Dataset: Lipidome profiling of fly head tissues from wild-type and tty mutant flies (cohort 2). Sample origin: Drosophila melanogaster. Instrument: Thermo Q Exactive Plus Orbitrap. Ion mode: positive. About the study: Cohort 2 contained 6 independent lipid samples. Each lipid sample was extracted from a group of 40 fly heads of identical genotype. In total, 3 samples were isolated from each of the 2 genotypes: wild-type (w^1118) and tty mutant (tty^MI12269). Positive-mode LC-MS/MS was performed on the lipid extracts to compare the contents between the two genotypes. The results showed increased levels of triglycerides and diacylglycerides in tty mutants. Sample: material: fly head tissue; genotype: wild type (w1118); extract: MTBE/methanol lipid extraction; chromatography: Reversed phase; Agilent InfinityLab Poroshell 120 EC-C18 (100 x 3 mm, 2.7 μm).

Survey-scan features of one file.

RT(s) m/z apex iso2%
851 719.298 2.5e5 -
851 784.322 1.9e5 -
851 1167.969 1.8e5 -
851 1158.980 1.8e5 -
851 743.604 1.5e5 -
851 640.587 1.3e5 -
851 593.568 1.3e5 -
851 949.695 1.2e5 -
852 1155.970 1.1e6 -
852 794.601 5.0e5 -
852 768.529 4.3e5 -
852 718.575 4.2e5 -
852 749.577 3.9e5 -
852 1129.954 2.3e5 -
852 671.482 2.0e5 -
852 775.541 3.7e5 -
852 590.547 1.3e5 -
852 625.549 1.2e5 -
853 654.602 9.6e5 -
853 587.534 5.9e5 -
853 761.218 4.1e5 22
853 701.366 1.6e5 -
853 308.279 1.3e5 -
853 568.566 5.4e5 -
853 623.543 4.7e5 -
853 598.503 2.2e5 -
853 776.616 1.9e5 -
853 807.568 1.6e5 -
853 705.318 1.4e5 -
854 592.566 2.4e5 -
854 769.553 8.1e5 -
854 627.495 4.4e5 -
854 655.606 4.2e5 -
854 378.323 3.7e5 -
854 1182.039 2.8e5 -
854 577.480 2.7e5 -
854 1168.973 1.2e5 -
855 814.631 9.5e5 -
855 601.479 7.6e5 -
855 774.537 7.3e5 -
